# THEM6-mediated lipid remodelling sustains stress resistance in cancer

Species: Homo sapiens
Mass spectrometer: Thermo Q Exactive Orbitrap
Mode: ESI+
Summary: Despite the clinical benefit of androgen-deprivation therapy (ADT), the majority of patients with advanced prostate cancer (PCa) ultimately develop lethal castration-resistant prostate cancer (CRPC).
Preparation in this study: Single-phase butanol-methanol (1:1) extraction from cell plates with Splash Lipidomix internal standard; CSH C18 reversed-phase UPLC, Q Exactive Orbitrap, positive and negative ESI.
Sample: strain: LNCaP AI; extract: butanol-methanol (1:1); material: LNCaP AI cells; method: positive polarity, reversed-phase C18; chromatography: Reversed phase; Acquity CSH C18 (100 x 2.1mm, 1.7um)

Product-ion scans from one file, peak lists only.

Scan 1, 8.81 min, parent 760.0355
**strong, >20%** 184.0734

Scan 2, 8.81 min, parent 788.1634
**strong, >20%** 184.0734
**medium, 5-20%** 185.0769

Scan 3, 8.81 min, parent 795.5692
**strong, >20%** 184.0734	654.5545
**medium, 5-20%** 185.0771

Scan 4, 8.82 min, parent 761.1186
**strong, >20%** 184.0734
**weak, <5%** 185.0769

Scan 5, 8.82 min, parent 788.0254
**strong, >20%** 184.0734
**medium, 5-20%** 185.0769

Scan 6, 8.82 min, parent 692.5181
**strong, >20%** 551.5045
**medium, 5-20%** 577.5170
**weak, <5%** 71.0857	81.0701	95.0856	239.2365

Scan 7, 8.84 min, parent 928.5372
**strong, >20%** 146.9818	625.5162	749.5084	808.5833
**medium, 5-20%** 77.8927	83.0662	86.0965	108.1461	161.8147	181.0130	403.9967	568.0234	573.2708	603.5355	614.8909	663.3762

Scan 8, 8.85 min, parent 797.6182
**strong, >20%** 184.0734
**medium, 5-20%** 185.0769

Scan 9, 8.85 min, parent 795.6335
**strong, >20%** 184.0734
**medium, 5-20%** 132.1383	185.0767	654.5558
**weak, <5%** 86.0967

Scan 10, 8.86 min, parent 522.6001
**strong, >20%** 522.5979
**weak, <5%** 183.2228	263.0629	265.2733	292.8105

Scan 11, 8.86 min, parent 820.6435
**strong, >20%** 184.0735
**weak, <5%** 185.0766

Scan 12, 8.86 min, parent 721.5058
**strong, >20%** 59.0608	184.0735
**medium, 5-20%** 185.0774	580.5269
**weak, <5%** 579.5282

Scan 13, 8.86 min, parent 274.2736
**strong, >20%** 274.2740
**weak, <5%** 62.8835	62.9405	170.9533

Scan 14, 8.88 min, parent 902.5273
**strong, >20%** 146.9818	599.5002	723.4883	782.5618
**medium, 5-20%** 577.9204	687.1189

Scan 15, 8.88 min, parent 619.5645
**strong, >20%** 619.5621
**medium, 5-20%** 71.0859	95.0856	97.1006	123.1160	467.3249	541.7229

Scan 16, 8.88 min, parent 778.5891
**strong, >20%** 116.1434
**weak, <5%** 388.2977

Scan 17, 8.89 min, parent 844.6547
**strong, >20%** 184.0733
**medium, 5-20%** 659.5850	786.5966

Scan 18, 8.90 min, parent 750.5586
**strong, >20%** 88.1122	184.0734
**medium, 5-20%** 185.0769	387.2899
**weak, <5%** 186.0783

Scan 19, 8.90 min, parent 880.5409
**strong, >20%** 82.0557	88.8909	105.1313	146.9814	215.0666	217.0993	441.5409	599.4993	723.4973	782.5613
**medium, 5-20%** 63.0353

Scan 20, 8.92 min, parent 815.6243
**strong, >20%** 184.0734	185.0770	186.0780	631.5660
**weak, <5%** 815.6218

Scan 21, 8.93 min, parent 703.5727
**strong, >20%** 184.0733
**weak, <5%** 115.8384	136.8406

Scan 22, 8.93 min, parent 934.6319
**strong, >20%** 657.5825
**weak, <5%** 115.1561	234.0555	361.6554	596.3875	634.8965	657.4742	711.9772

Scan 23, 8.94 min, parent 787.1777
**strong, >20%** 184.0733
**medium, 5-20%** 185.0768

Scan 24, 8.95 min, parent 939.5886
**strong, >20%** 283.0185
**medium, 5-20%** 156.0951	157.8368	312.3355	538.8394	604.6815	679.5611	939.5831

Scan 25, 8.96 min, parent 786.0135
**strong, >20%** 184.0733

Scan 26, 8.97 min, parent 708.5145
**strong, >20%** 495.2660	551.3282	607.3911	663.4510
**medium, 5-20%** 69.0143	100.0718	226.9055	267.8647	270.9014

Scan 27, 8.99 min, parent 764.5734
**strong, >20%** 102.1278	184.0735
**medium, 5-20%** 387.2900
**weak, <5%** 185.0768	186.0779

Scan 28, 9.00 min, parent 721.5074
**strong, >20%** 59.0607
**medium, 5-20%** 184.0732	579.5259	580.5301
**weak, <5%** 578.5195

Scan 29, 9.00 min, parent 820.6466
**strong, >20%** 184.0733
**medium, 5-20%** 679.5594

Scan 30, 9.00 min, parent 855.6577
**strong, >20%** 88.1121	341.3047	627.5330
**medium, 5-20%** 226.9606	365.7731

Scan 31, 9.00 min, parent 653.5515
**strong, >20%** 71.0848	107.0102	230.9250	367.3219	383.7364	385.1157	458.3818	556.1604	653.5451

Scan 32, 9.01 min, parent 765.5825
**strong, >20%** 102.1278	164.0082	625.5183
**medium, 5-20%** 103.1311	120.9663	184.0739	723.4903
**weak, <5%** 603.5326

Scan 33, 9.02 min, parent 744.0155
**strong, >20%** 603.5349
**medium, 5-20%** 265.2523
**weak, <5%** 81.0700	95.0856	135.1168

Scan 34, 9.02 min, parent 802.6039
**strong, >20%** 59.0608	184.0735	603.5343
**medium, 5-20%** 258.2534

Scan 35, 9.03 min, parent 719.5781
**strong, >20%** 184.0734	578.5226
**medium, 5-20%** 185.0769
**weak, <5%** 577.5201	719.5766

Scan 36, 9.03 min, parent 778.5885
**strong, >20%** 116.1434	184.0733
**medium, 5-20%** 185.0768

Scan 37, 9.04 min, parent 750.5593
**strong, >20%** 88.1122
**weak, <5%** 184.0738

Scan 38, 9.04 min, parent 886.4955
**strong, >20%** 788.5164
**medium, 5-20%** 138.8675	676.5298
**weak, <5%** 63.0466	70.9320	72.9583	87.0703	88.9193	93.9583	113.9862	207.9145	560.8292

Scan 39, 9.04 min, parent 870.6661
**strong, >20%** 184.0734
**medium, 5-20%** 328.2268	350.3293	812.6138
**weak, <5%** 76.0452

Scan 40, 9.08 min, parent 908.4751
**strong, >20%** 788.5176
**medium, 5-20%** 164.1227	621.0395
**weak, <5%** 92.0866	128.0625

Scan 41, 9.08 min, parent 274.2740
**strong, >20%** 274.2739
**weak, <5%** 91.3673	256.2624

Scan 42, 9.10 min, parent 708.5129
**strong, >20%** 495.2659	551.3290	607.3907	663.4505
**medium, 5-20%** 679.5099
**weak, <5%** 97.9287	212.1293	241.0405	310.0695

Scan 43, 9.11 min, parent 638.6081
**strong, >20%** 283.2620	311.2936	638.6089
**medium, 5-20%** 95.0075	97.1168	102.1278	171.8440	240.0490	517.8571	539.6425

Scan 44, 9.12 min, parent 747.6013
**strong, >20%** 184.0734	185.0768
**medium, 5-20%** 186.0778	606.5429
**weak, <5%** 747.6018

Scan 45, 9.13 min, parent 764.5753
**strong, >20%** 102.1278
**medium, 5-20%** 184.0730

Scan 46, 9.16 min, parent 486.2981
**strong, >20%** 60.9573	142.0015	262.7474	275.8164	370.8448	382.4211	393.3092	479.2246

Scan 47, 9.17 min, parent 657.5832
**strong, >20%** 369.3350	657.5808
**medium, 5-20%** 67.8866	95.0856	262.9408	314.6654	469.4495	581.1884

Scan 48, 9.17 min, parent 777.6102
**strong, >20%** 184.0734	185.0770	186.0781	385.2737	386.2770
**medium, 5-20%** 116.1434	392.2914	393.2950
**weak, <5%** 67.0546	79.0544	86.0965	93.0700	95.0855	187.0815	777.6066

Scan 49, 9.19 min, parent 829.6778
**strong, >20%** 184.0736
**medium, 5-20%** 645.5807	767.9995
**weak, <5%** 333.3329	352.4064	412.8222	525.4451	582.4814	818.5165

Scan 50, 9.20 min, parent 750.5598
**strong, >20%** 88.1122
**weak, <5%** 184.0731

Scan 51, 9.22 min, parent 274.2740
**strong, >20%** 274.2742
**weak, <5%** 57.0815	256.2633

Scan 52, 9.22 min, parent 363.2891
**strong, >20%** 57.0705	59.9119	89.0598	134.0891	136.0427	237.0555	363.2914

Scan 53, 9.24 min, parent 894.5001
**strong, >20%** 796.5230
**medium, 5-20%** 169.8398	389.1616	449.5059	784.5502	861.6786

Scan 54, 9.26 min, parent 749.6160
**strong, >20%** 184.0733	185.0771	186.0779
**medium, 5-20%** 88.1121
**weak, <5%** 187.0810	749.6087

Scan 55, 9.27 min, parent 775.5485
**strong, >20%** 184.0734
**medium, 5-20%** 185.0771
**weak, <5%** 732.5036

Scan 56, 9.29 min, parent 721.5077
**strong, >20%** 59.0607	184.0734
**medium, 5-20%** 185.0769

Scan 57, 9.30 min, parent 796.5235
**strong, >20%** 184.0735

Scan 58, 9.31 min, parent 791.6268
**strong, >20%** 184.0734	185.0770	186.0783
**weak, <5%** 58.9812	82.0137	186.2113	552.7639	589.7658	643.5146	675.9662

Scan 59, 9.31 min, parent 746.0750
**strong, >20%** 184.0734

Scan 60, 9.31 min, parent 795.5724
**strong, >20%** 184.0736	654.5558
**medium, 5-20%** 132.1387	185.0768
**weak, <5%** 653.5496

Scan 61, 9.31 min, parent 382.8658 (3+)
**strong, >20%** 164.9301	266.8781	284.8888
**medium, 5-20%** 142.9478	244.8960	262.9073
**weak, <5%** 91.3673

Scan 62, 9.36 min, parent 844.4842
**strong, >20%** 746.5066
**weak, <5%** 71.0023	165.0660	190.1418	217.0023	224.9212	283.1530	397.9493	414.4584

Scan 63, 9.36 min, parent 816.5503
**strong, >20%** 184.0735	675.5286
**medium, 5-20%** 164.0079	285.8851	411.2698

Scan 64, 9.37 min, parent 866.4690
**strong, >20%** 184.0735	746.5087
**medium, 5-20%** 185.0768
**weak, <5%** 72.0510	318.0640	614.9515

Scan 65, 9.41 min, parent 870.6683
**strong, >20%** 184.0735
**medium, 5-20%** 365.2106	772.5212	812.6144
**weak, <5%** 162.8503	461.3821	743.9465

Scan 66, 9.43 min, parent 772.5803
**strong, >20%** 184.0734

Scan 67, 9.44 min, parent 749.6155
**strong, >20%** 88.1123	184.0735	185.0773	186.0775
**medium, 5-20%** 164.0084	749.6148
**weak, <5%** 624.3191	641.0466	707.4884

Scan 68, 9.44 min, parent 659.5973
**strong, >20%** 659.5974
**medium, 5-20%** 84.0463	95.0853	102.1242	106.0651	147.0600	180.0422	225.1034	626.1630

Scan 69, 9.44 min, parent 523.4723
**strong, >20%** 523.4722
**medium, 5-20%** 57.0702	71.0857	85.1012	95.0852	102.9320	109.1012	123.1162	128.0135	136.9759	196.7807	196.8511	457.0010

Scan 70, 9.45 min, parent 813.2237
**strong, >20%** 184.0735
**medium, 5-20%** 185.0770

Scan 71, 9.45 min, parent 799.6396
**strong, >20%** 184.0734
**medium, 5-20%** 185.0768	658.5728

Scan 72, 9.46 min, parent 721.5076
**strong, >20%** 59.0608	184.0735
**medium, 5-20%** 185.0762
**weak, <5%** 380.0286	433.3147	533.5706	551.1566

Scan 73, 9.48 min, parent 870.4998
**strong, >20%** 772.5245
**medium, 5-20%** 184.0746	407.7002	430.1333
**weak, <5%** 132.8885	807.9804

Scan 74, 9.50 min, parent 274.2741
**strong, >20%** 274.2741
**weak, <5%** 81.0527	91.3672	161.9842
